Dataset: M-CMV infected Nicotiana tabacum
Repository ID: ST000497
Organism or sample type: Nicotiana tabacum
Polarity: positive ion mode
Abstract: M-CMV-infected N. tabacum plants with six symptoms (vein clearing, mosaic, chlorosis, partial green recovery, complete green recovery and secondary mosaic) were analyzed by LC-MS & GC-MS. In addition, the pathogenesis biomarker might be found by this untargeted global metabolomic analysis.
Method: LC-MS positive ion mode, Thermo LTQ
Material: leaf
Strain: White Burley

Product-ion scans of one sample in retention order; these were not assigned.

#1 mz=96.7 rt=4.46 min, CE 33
mass/charge|height
95.8|100
96.9|56

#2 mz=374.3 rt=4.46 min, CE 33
mass/charge|height
235.1|11
253.2|15
328.3|10
339.2|7
357.0|100

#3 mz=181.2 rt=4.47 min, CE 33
mass/charge|height
132.2|9
133.1|87
134.0|100
135.0|33
148.9|9
161.1|3
162.2|7
163.1|39
164.2|5

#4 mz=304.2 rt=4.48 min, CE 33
mass/charge|height
199.2|19
285.2|7
286.8|100

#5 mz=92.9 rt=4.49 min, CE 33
mass/charge|height
60.9|39
92.9|100

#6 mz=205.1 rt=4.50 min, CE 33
mass/charge|height
149.0|7
169.1|9
170.1|25
186.1|38
187.1|100
187.9|7

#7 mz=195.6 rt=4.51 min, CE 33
mass/charge|height
134.0|3
135.0|4
149.0|3
163.1|55
163.9|100
167.1|4
177.1|15
178.1|11
179.1|4
181.8|4

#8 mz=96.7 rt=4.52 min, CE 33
mass/charge|height
95.9|100
96.9|68

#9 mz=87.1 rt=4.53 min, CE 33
mass/charge|height
69.0|2
86.9|100

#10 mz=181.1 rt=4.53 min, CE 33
mass/charge|height
132.0|7
133.0|71
134.0|100
135.1|21
149.1|8
162.2|7
163.0|34

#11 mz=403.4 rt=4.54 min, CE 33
mass/charge|height
190.0|19
208.1|6
216.0|8
233.2|3
234.1|68
235.0|8
313.2|16
314.2|4
339.3|4
356.3|8
357.2|60
358.3|18
359.2|29
360.3|5
384.4|15
385.3|100
386.4|22

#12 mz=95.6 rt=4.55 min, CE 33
mass/charge|height
94.9|42
95.9|100

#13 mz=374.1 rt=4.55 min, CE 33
mass/charge|height
235.0|16
253.2|8
339.0|8
357.0|100

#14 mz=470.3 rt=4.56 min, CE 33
mass/charge|height
453.3|100

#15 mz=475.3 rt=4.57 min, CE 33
mass/charge|height
303.5|3
309.2|8
315.2|4
317.4|4
321.2|5
327.4|8
331.3|6
334.3|3
347.2|11
377.0|4
387.3|13
390.6|10
405.4|4
412.7|4
418.2|9
429.3|4
431.4|31
432.4|9
437.9|5
439.0|11
453.4|4
456.3|22
457.4|100
458.5|11
462.4|6

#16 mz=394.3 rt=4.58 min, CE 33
mass/charge|height
191.2|11
209.1|87
377.0|100

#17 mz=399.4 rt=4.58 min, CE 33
mass/charge|height
213.0|13
271.4|13
272.4|16
277.3|9
281.5|9
293.1|8
307.3|7
309.2|65
318.3|9
324.2|13
325.4|13
335.3|8
337.3|8
339.2|76
340.3|14
343.1|11
352.9|9
353.7|11
355.1|66
356.2|10
363.4|35
364.4|14
366.2|11
367.4|10
368.3|17
380.4|27
381.2|100
382.4|15

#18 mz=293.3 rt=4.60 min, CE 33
mass/charge|height
217.2|6
219.2|100
220.3|10
275.2|6

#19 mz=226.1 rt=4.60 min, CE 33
mass/charge|height
209.2|100

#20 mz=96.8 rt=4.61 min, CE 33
mass/charge|height
95.9|100
97.0|92

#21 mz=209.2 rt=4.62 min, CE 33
mass/charge|height
133.1|33
134.0|100
134.9|44
136.0|6

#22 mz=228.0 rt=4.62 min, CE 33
mass/charge|height
210.2|100

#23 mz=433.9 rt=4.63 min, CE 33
mass/charge|height
155.1|10
225.2|27
226.0|6
255.1|24
261.2|6
285.3|7
289.1|5
299.2|6
311.0|5
313.4|6
319.4|7
321.2|8
323.0|8
345.3|7
373.4|6
379.5|19
380.8|7
387.1|19
388.2|16
389.2|26
390.2|9
397.3|77
398.3|14
401.3|16
402.3|8
403.4|5
415.3|100
416.5|49

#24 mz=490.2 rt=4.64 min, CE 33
mass/charge|height
473.4|100

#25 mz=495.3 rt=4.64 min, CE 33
mass/charge|height
255.3|39
256.3|14
283.1|8
327.2|100
328.2|29
329.6|11
345.5|22
346.5|11
362.4|8
378.5|10
404.8|10
405.5|8
409.1|8
420.4|44
421.4|13
440.1|7
447.9|11
448.6|36
449.5|7
450.3|13
451.1|15
458.5|7
459.5|20
463.5|8
467.6|10
476.7|38
477.6|97
478.4|34

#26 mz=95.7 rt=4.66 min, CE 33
mass/charge|height
66.9|1
95.8|100

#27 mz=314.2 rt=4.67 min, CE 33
mass/charge|height
132.9|4
133.9|36
135.0|53
191.2|4
192.2|100
193.1|35

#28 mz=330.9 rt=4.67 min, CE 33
mass/charge|height
121.9|8
194.2|4
202.2|3
257.3|17
263.2|5
266.0|5
267.2|6
275.2|4
284.3|9
285.1|4
295.3|13
298.2|15
299.2|3
300.3|5
303.3|3
312.5|50
313.4|100
314.2|16

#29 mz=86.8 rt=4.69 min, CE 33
mass/charge|height
85.9|56
86.9|100

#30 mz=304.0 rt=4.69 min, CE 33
mass/charge|height
199.1|17
285.4|8
286.1|4
286.8|100

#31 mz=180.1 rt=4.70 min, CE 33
mass/charge|height
132.1|24
133.0|100
134.0|93
135.0|18
148.0|4
151.0|6
152.0|3
160.5|4
161.1|8
162.3|21
163.1|96

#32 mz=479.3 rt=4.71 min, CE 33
mass/charge|height
203.2|3
243.2|4
245.2|11
257.2|8
261.0|20
275.2|100
276.1|10
299.2|43
300.4|6
317.2|97
318.3|16
359.3|4
423.4|87
424.3|15
461.5|4

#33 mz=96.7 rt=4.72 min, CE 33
mass/charge|height
54.9|1
96.8|100

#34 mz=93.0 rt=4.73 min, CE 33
mass/charge|height
60.8|71
74.9|4
93.0|100

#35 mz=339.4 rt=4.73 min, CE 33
mass/charge|height
163.0|5
180.1|36
241.1|5
242.3|8
257.4|7
258.3|8
259.3|6
260.3|4
274.3|4
275.4|5
276.4|9
277.4|9
283.4|5
284.3|7
285.3|5
293.3|6
301.4|15
302.4|52
303.4|67
304.3|6
308.4|12
309.3|20
310.3|5
319.4|8
320.4|52
321.3|100
322.2|8

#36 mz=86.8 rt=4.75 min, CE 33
mass/charge|height
69.0|1
86.9|100

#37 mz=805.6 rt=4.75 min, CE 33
mass/charge|height
490.4|3
611.5|72
643.4|100
772.6|11
773.5|90
774.5|6

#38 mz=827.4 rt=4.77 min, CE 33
mass/charge|height
541.4|4
794.6|5
795.6|100
796.5|23

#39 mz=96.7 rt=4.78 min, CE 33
mass/charge|height
95.9|57
96.9|100

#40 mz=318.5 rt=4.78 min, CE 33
mass/charge|height
256.3|100
257.4|19
300.4|11

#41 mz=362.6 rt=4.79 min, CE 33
mass/charge|height
256.3|27
257.2|4
300.4|100
301.3|20
344.4|7

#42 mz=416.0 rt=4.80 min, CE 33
mass/charge|height
119.0|10
159.2|7
173.1|4
201.0|45
203.2|11
219.1|45
381.1|14
396.6|18
397.2|4
397.9|100

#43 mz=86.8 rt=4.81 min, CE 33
mass/charge|height
68.9|2
86.9|100

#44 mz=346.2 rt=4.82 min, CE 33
mass/charge|height
155.0|10
173.0|36
195.2|12
212.9|100
257.3|3
275.2|59
293.1|72
310.6|7
311.2|34

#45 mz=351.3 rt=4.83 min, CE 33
mass/charge|height
195.2|8
235.2|27
236.2|4
253.3|10
281.3|49
282.3|8
315.4|6
333.4|100
334.5|14

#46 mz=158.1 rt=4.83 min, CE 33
mass/charge|height
56.9|3
90.7|3
102.0|83
103.0|3
116.1|5
139.0|3
158.2|100

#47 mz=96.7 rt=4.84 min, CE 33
mass/charge|height
69.0|1
97.0|100

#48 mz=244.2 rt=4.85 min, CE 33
mass/charge|height
226.2|100

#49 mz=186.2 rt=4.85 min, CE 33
mass/charge|height
56.8|74
70.9|100
84.9|74
99.1|5
110.1|5
113.1|4
153.9|3
167.1|10
167.9|8
168.9|8

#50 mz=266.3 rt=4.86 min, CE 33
mass/charge|height
135.0|31
165.1|19
183.3|21
184.9|23
197.2|31
199.1|19
202.9|23
203.8|46
209.2|50
211.2|31
219.2|43
220.2|22
221.1|56
222.1|24
223.1|44
224.3|27
225.2|20
233.0|27
234.0|59
235.0|29
237.2|23
239.3|84
247.3|83
248.2|100
249.2|85
250.3|24
251.3|39
266.3|22

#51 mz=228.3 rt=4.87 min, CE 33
mass/charge|height
95.0|4
97.0|4
108.9|4
151.2|4
159.1|5
175.1|54
193.1|100
210.3|44
211.3|72
